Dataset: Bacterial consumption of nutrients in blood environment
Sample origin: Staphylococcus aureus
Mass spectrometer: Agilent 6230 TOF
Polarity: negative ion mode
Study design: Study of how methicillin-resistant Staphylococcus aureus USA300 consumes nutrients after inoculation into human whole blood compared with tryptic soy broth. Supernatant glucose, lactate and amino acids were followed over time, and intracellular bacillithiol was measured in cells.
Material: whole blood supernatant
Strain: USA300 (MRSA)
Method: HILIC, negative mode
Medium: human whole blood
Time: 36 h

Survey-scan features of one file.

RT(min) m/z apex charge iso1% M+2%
21.98 284.939 1.0e4 - - -
21.98 552.859 8.3e3 - - -
22.00 111.877 1.2e4 - - -
22.00 344.915 7.1e3 - - -
22.01 90.143 1.3e4 - - -
22.01 236.948 1.1e4 - - -
22.01 258.921 1.1e4 - - -
22.01 279.926 7.5e3 - - -
22.01 528.834 6.5e3 - - -
22.05 283.939 6.3e3 - - -
22.06 360.890 9.9e3 - - -
22.06 444.883 9.3e3 - - -
22.06 536.856 6.6e3 - - -
22.08 338.898 7.9e3 - - -
22.10 284.946 9.2e3 - - -
22.10 420.969 7.9e3 - - -
22.10 568.856 7.7e3 - - -
22.10 206.965 6.9e3 - - -
22.11 352.917 1.1e4 - - -
22.11 205.961 7.5e3 - - -
22.13 414.888 9.6e3 - - -
22.13 436.876 7.8e3 - - -
22.13 468.863 6.6e3 - - -
22.13 257.937 6.4e3 - - -
22.13 498.845 6.2e3 - - -
22.15 290.933 1.1e4 - - -
22.15 444.878 8.6e3 - - -
22.15 644.838 7.4e3 - - -
22.16 424.886 9.3e3 - - -
22.18 420.855 8.3e3 - - -
22.18 484.867 7.8e3 - - -
22.18 466.868 7.2e3 - - -
22.20 306.927 6.8e3 - - -
22.21 1022.557 8.8e3 - - -
22.21 380.898 6.4e3 - - -
22.23 281.004 1.5e4 - - -
22.25 354.920 1.1e4 - - -
22.25 506.866 1.1e4 - - -
22.25 322.919 7.6e3 - - -
22.25 448.865 7.1e3 - - -
22.25 344.988 6.8e3 - - -
22.25 385.873 6.4e3 - - -
22.26 294.905 1.4e4 - - -
22.26 452.859 8.6e3 - - -
22.28 336.924 8.3e3 - - -
22.28 276.925 7.5e3 - - -
22.28 514.842 6.7e3 - - -
22.30 90.146 1.3e4 - - -
22.31 289.933 9.6e3 - - -
22.31 322.917 6.4e3 - - -
22.33 128.976 1.5e4 - - -
22.33 456.887 1.1e4 - - -
22.33 600.803 6.5e3 - - -
22.35 268.902 7.3e3 - - -
22.35 568.848 7.0e3 - - -
22.36 294.946 9.1e3 - - -
22.36 206.964 7.5e3 - - -
22.36 250.956 6.9e3 - - -
22.38 506.870 1.2e4 - - -
22.38 567.857 6.2e3 - - -
22.41 498.840 7.6e3 - - -
22.41 252.922 7.5e3 - - -
22.43 1037.999 1.1e4 - - -
22.43 284.942 1.0e4 - - -
22.43 468.863 6.4e3 - - -
22.45 454.862 1.1e4 - - -
22.45 444.885 1.0e4 - - -
22.45 564.818 6.3e3 - - -
22.46 358.916 1.1e4 - - -
22.46 322.923 7.4e3 - - -
22.46 567.862 7.0e3 - - -
22.48 284.937 1.1e4 - - -
22.48 644.837 8.1e3 - - -
22.48 580.785 6.2e3 1 57 -
22.50 274.944 2.0e4 - - -
22.50 548.843 7.1e3 - - -
22.50 460.862 7.0e3 - - -
22.51 590.800 6.9e3 - - -
22.53 534.868 1.1e4 - - -
22.53 516.844 6.7e3 - - -
22.53 257.939 6.6e3 - - -
22.53 458.882 6.4e3 - - -
22.55 422.855 9.7e3 - - -
22.55 336.921 8.1e3 - - -
22.55 340.914 6.3e3 - - -
22.58 276.922 9.8e3 - - -
22.58 236.947 8.9e3 - - -
22.58 380.896 6.7e3 - - -
22.60 1038.010 9.3e3 - - -
22.61 284.943 1.0e4 - - -
22.63 443.897 7.5e3 - - -
22.63 206.960 7.4e3 - - -
22.65 111.875 1.1e4 - - -
22.65 628.843 8.1e3 1 45 -
22.66 352.917 1.1e4 - - -
22.66 252.925 7.8e3 - - -
22.66 567.860 7.2e3 - - -
22.68 290.930 1.2e4 - - -
22.68 258.920 1.0e4 - - -
22.70 420.854 9.0e3 - - -
